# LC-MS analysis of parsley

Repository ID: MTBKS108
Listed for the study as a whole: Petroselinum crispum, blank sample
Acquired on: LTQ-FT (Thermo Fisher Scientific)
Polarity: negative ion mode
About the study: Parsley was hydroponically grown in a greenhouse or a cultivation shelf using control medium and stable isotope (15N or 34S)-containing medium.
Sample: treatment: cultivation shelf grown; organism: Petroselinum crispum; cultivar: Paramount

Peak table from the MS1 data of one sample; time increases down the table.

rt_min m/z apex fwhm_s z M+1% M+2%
44.18 757.3038 1.3e4 17 1 43 -
44.22 771.1987 5.3e4 13 1 35 -
44.22 695.1463 1.9e4 15 1 33 -
44.26 609.2188 5.0e4 17 1 30 -
44.26 481.2291 4.1e4 18 1 23 -
44.26 551.2710 2.5e4 13 1 23 -
44.26 591.0118 2.4e4 31 1 24 -
44.26 549.2191 1.8e4 20 1 33 -
44.26 593.1511 1.4e4 20 - - -
44.29 565.1926 3.2e4 15 1 24 -
44.29 435.1871 2.9e4 15 1 17 -
44.29 723.1406 2.3e4 22 1 35 -
44.29 551.1772 1.5e4 18 1 37 -
44.33 603.1566 5.5e4 20 1 26 -
44.33 687.2287 4.6e4 18 1 30 -
44.33 475.1821 2.5e4 18 1 19 -
44.33 546.1287 1.6e4 16 1 23 -
44.37 559.1668 3.3e4 22 1 26 -
44.37 415.0881 1.5e4 22 - - -
44.40 509.2240 4.1e4 31 1 23 -
44.40 593.2813 2.8e4 35 1 34 -
44.40 683.1827 1.7e4 14 - - -
44.44 549.2553 4.1e4 18 1 28 -
44.44 817.2188 1.3e4 14 1 39 -
44.48 687.2138 5.0e4 16 1 29 -
44.48 599.1981 4.5e4 16 1 27 -
44.52 727.1983 5.3e4 18 1 35 13
44.52 661.1803 3.3e4 16 1 28 8
44.52 549.2917 1.3e4 11 - - -
44.55 580.1673 2.4e4 15 1 35 -
44.59 661.2709 5.4e4 17 1 31 8
44.59 514.1202 2.9e4 15 1 22 -
44.59 585.1824 2.2e4 19 1 28 -
44.59 705.2241 2.0e4 13 1 41 -
44.59 867.2933 1.7e4 13 1 35 -
44.59 613.2136 1.4e4 15 1 45 -
44.63 487.1820 4.1e4 19 1 26 -
44.63 621.1822 2.9e4 21 1 27 -
44.63 509.1301 2.8e4 19 1 26 -
44.63 417.1766 2.7e4 23 1 25 -
44.63 961.2257 2.0e4 15 1 52 -
44.63 477.1978 1.2e4 20 - - -
44.66 441.1977 2.6e4 12 1 18 -
44.66 821.2869 1.9e4 18 1 39 -
44.70 563.1077 1.6e4 27 - - -
44.70 641.2087 1.3e4 18 1 46 -
44.73 1013.3312 1.9e4 14 1 62 -
44.73 617.2238 1.2e4 25 1 52 36
44.76 1059.3371 1.4e4 18 1 70 40
44.79 565.1563 5.4e4 14 1 25 -
44.79 593.2086 3.9e4 18 1 24 -
44.79 611.1617 3.5e4 14 1 28 -
44.79 431.0983 3.2e4 14 1 18 -
44.79 453.1402 1.5e4 14 - - -
44.79 1039.3310 1.3e4 12 1 52 -
44.79 781.2194 1.2e4 25 - - -
44.79 575.0748 1.2e4 36 1 43 -
44.82 549.2555 4.6e4 14 1 28 -
44.82 589.0869 3.1e4 27 - - -
44.82 707.2305 2.6e4 18 1 37 -
44.82 833.2878 1.9e4 16 1 39 -
44.82 613.2351 1.2e4 16 - - -
44.86 779.2335 3.4e4 16 1 38 -
44.86 494.1518 2.4e4 18 - - -
44.86 993.3467 1.7e4 10 1 37 -
44.90 431.1561 5.5e4 18 1 19 -
44.90 841.2810 5.1e4 12 1 43 -
44.90 443.1924 2.6e4 14 1 20 -
44.90 573.1830 2.3e4 19 1 23 -
44.90 649.1413 2.1e4 14 1 35 -
44.90 513.2555 1.9e4 12 - - -
44.90 565.1778 1.8e4 18 1 24 -
44.90 477.1616 1.7e4 16 1 29 -
44.90 560.1986 1.6e4 16 - - -
44.90 614.1458 1.5e4 24 - - -
44.90 1125.2977 1.4e4 13 - - -
44.90 1049.3382 1.3e4 11 - - -
44.93 801.2617 2.3e4 38 1 47 -
44.93 525.1829 1.7e4 14 - - -
44.97 479.1199 3.1e4 17 1 24 -
44.97 706.1709 2.1e4 17 - - -
44.97 549.1828 1.6e4 25 - - -
44.97 627.2302 1.4e4 19 - - -
44.97 1115.3164 1.4e4 13 1 61 -
45.00 901.3001 4.8e4 13 1 47 11
45.00 1323.3730 2.2e4 13 1 42 -
45.00 643.2612 1.9e4 13 1 28 -
45.00 503.2139 1.8e4 13 1 31 -
45.00 805.1142 1.6e4 21 - - -
45.03 823.1946 2.6e4 17 1 41 -
45.03 515.1775 2.1e4 17 - - -
45.03 1411.3183 1.8e4 11 1 61 -
45.03 690.9390 1.4e4 17 - - -
45.03 419.1923 1.2e4 15 - - -
45.07 661.1991 6.2e4 19 1 23 -
45.07 907.3162 4.2e4 15 1 59 21
45.07 706.1731 2.3e4 15 1 47 -
45.07 141.0404 2.1e4 17 - - -
45.07 1365.3853 1.4e4 13 1 66 -
45.07 953.3220 1.3e4 13 - - -
45.11 367.1036 5.5e4 26 1 19 -
45.11 881.2367 5.4e4 15 1 48 14
45.11 1099.3691 3.9e4 23 1 67 24
45.11 549.2195 3.7e4 15 1 28 -
45.11 981.2657 2.6e4 19 - - -
45.11 485.2243 2.5e4 15 - - -
45.11 615.1935 2.2e4 15 - - -
45.11 1281.3407 2.0e4 15 1 77 -
45.11 727.1705 1.6e4 19 - - -
45.15 939.2789 3.5e4 15 1 44 -
45.15 1123.3760 2.5e4 13 1 50 -
45.15 573.2559 2.4e4 15 1 21 -
45.18 453.1404 6.0e4 15 1 25 -
45.18 1169.4177 2.8e4 11 1 57 -
45.18 690.9189 1.5e4 44 - - -
45.18 933.3622 1.4e4 10 - - -
45.18 552.7401 1.4e4 17 - - -
45.22 665.1363 3.2e4 12 1 37 -
45.22 463.2188 2.7e4 12 - - -
45.22 565.1931 2.3e4 12 - - -
45.22 419.1925 2.3e4 12 1 22 -
45.22 875.3197 1.3e4 10 - - -
45.22 597.2407 1.2e4 10 - - -
45.28 687.2295 5.1e4 14 1 34 -
45.28 1033.2858 4.0e4 17 1 56 -
45.28 617.2237 2.2e4 14 1 41 -
45.32 981.3263 6.7e4 22 1 39 -
45.32 1269.3402 6.3e4 15 1 64 -
45.32 975.2436 3.1e4 13 1 61 -
45.32 941.2769 3.0e4 8 - - -
45.35 995.3056 5.5e4 11 1 56 -
45.35 1199.3156 4.8e4 9 - - -
45.35 1139.2924 3.1e4 13 1 32 -
45.35 547.2400 2.8e4 15 - - -
45.35 839.2164 2.8e4 41 1 47 -
45.35 625.2136 2.7e4 15 1 24 -
45.35 937.2989 2.6e4 11 - - -
45.35 909.3047 1.9e4 13 - - -
45.35 917.7444 1.3e4 20 - - -
45.39 1129.7977 7.2e4 29 - - -
45.39 1135.3253 6.3e4 9 2 114 -
45.39 853.2487 5.9e4 9 2 71 -
45.39 1171.3405 2.9e4 22 - - -
45.39 845.1775 1.5e4 25 - - -
45.43 967.4316 6.6e4 29 - - -
45.43 748.6499 5.6e4 29 - - -
45.43 959.6890 5.1e4 33 - - -
45.43 560.3253 5.1e4 31 - - -
45.43 1411.8722 5.0e4 11 - - -
45.43 614.1623 4.9e4 22 - - -
45.43 675.7557 4.8e4 31 - - -
45.43 690.9303 4.5e4 29 - - -
45.43 610.5711 4.2e4 31 - - -
45.43 1315.6760 4.1e4 11 - - -
45.43 552.7464 4.0e4 11 - - -
45.43 613.6960 3.5e4 31 - - -
45.43 909.7362 3.3e4 31 2 112 -
45.43 966.1328 3.3e4 29 - - -
45.43 520.7181 3.2e4 31 - - -
45.43 789.6327 3.0e4 20 - - -
45.43 845.0860 3.0e4 29 - - -
45.43 502.4974 2.7e4 9 - - -
45.43 559.4539 2.6e4 31 - - -
45.43 345.4698 2.5e4 29 - - -
45.43 561.6375 2.5e4 29 - - -
45.43 1410.8017 2.4e4 18 - - -
45.43 425.1924 2.2e4 18 - - -
45.43 960.9702 2.2e4 33 - - -
45.43 368.5000 2.1e4 9 - - -
45.43 520.3413 2.1e4 31 - - -
45.43 517.5964 1.9e4 31 - - -
45.43 448.2621 1.9e4 33 - - -
45.43 614.1729 1.8e4 17 - - -
45.43 579.1978 1.8e4 11 - - -
45.43 394.8208 1.6e4 18 - - -
45.43 611.6086 1.6e4 29 - - -
45.43 1158.7785 1.5e4 11 - - -
45.43 480.9229 1.4e4 13 - - -
45.46 750.2111 7.3e4 29 - - -
45.46 614.7446 7.0e4 31 - - -
45.46 747.0951 5.6e4 31 - - -
45.46 518.4666 5.1e4 31 - - -
45.46 1127.6526 4.8e4 33 - - -
45.46 1192.3143 3.5e4 27 - - -
45.46 1125.8878 3.5e4 33 - - -
45.46 751.7787 2.6e4 29 - - -
45.46 519.9652 2.3e4 29 - - -
45.46 921.2312 2.2e4 29 - - -
45.46 480.8152 2.0e4 29 - - -
45.46 450.7899 2.0e4 15 - - -
45.46 1148.8157 1.9e4 11 - - -
45.46 1118.8852 1.8e4 31 - - -
45.46 325.1464 1.8e4 35 - - -
45.46 750.9939 1.7e4 25 - - -
45.46 520.9691 1.6e4 31 - - -
45.46 1200.3193 1.6e4 18 - - -
45.46 368.4948 1.5e4 27 - - -
45.46 842.1183 1.3e4 33 - - -
45.49 1120.6269 6.0e4 31 - - -
45.49 1190.2841 5.5e4 25 1 47 -
